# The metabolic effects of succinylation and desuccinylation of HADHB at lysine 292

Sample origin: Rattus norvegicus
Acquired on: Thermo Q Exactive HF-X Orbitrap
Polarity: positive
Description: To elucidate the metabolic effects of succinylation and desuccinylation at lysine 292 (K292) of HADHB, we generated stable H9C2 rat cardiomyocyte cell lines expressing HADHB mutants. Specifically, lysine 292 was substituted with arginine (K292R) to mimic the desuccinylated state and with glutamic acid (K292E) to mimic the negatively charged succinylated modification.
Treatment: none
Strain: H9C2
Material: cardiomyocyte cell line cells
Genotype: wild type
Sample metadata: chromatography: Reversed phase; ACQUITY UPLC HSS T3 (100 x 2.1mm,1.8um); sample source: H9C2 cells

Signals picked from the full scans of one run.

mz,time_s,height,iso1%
224.063,354,6.5e7,-
264.090,354,3.8e7,-
225.060,354,3.8e7,-
248.059,354,2.2e7,-
225.042,354,1.7e7,-
285.088,355,1.3e7,15
255.159,356,2.6e7,16
244.264,356,1.3e7,-
292.234,357,6.8e8,21
288.289,357,6.7e7,20
291.228,357,4.9e7,-
333.260,357,2.4e7,22
172.170,358,1.3e7,-
808.626,359,3.4e7,-
342.190,359,1.7e7,22
91.735,359,1.3e7,-
824.629,359,1.1e7,-
809.640,359,1.1e7,-
359.288,359,6.8e8,35
377.297,359,6.1e8,36
825.634,359,4.5e8,73
430.346,359,2.1e8,35
358.281,359,2.0e8,-
842.663,359,9.4e7,78
395.308,359,5.3e7,38
807.624,359,3.9e7,-
376.292,359,1.8e7,-
145.065,359,1.7e7,-
341.279,359,1.6e7,38
83.061,364,2.0e8,-
172.170,367,3.3e7,12
475.238,370,1.2e7,35
402.241,371,4.0e7,30
297.133,371,3.5e7,17
786.594,371,2.3e7,-
415.212,373,2.2e7,26
235.169,373,1.3e7,18
253.180,373,1.2e7,13
302.306,374,5.8e7,20
403.360,375,4.3e7,24
372.243,376,6.7e7,27
303.174,376,1.4e7,16
327.008,376,2.8e7,11
436.227,377,5.9e7,33
98.984,377,1.5e7,-
140.011,377,1.2e7,-
746.558,378,1.6e7,-
310.164,381,1.3e8,17
466.329,381,2.8e7,28
431.205,381,1.8e7,31
133.065,381,1.7e7,10
203.106,382,2.0e7,-
178.123,382,1.2e7,-
145.065,382,2.3e8,10
468.308,382,1.6e8,25
282.279,382,3.8e7,18
205.123,382,2.5e7,16
315.119,382,2.3e7,14
293.139,383,3.0e8,19
163.075,383,4.7e7,9
233.118,383,4.4e7,15
135.081,383,4.1e7,10
205.086,383,4.0e7,12
300.291,383,3.1e7,24
91.055,383,1.8e7,9
460.270,383,1.8e7,27
415.212,384,4.6e8,27
432.240,384,1.3e8,27
119.086,384,6.9e7,10
281.138,384,2.4e7,16
437.193,384,1.9e7,27
846.443,384,1.4e7,-
531.273,384,1.3e7,36
500.276,385,5.6e7,26
375.330,385,3.0e7,19
372.312,385,2.0e7,23
453.165,385,1.2e7,28
316.320,386,3.2e7,20
180.138,387,2.2e8,12
209.190,387,6.2e7,16
542.321,387,2.8e7,32
191.180,387,2.7e7,14
250.216,387,2.4e7,18
524.298,388,4.2e7,30
524.368,388,3.7e7,31
750.546,388,2.4e7,-
724.524,388,1.8e7,-
752.560,388,1.6e7,-
518.324,389,1.5e7,30
253.161,389,1.2e7,15
452.278,390,3.4e7,25
368.300,390,2.5e7,23
412.325,390,1.8e7,26
233.118,391,1.4e9,15
244.227,391,9.8e7,14
494.323,393,4.2e8,28
398.325,393,1.9e7,28
372.292,394,2.3e7,-
298.309,394,6.4e7,21
361.303,396,1.9e8,40
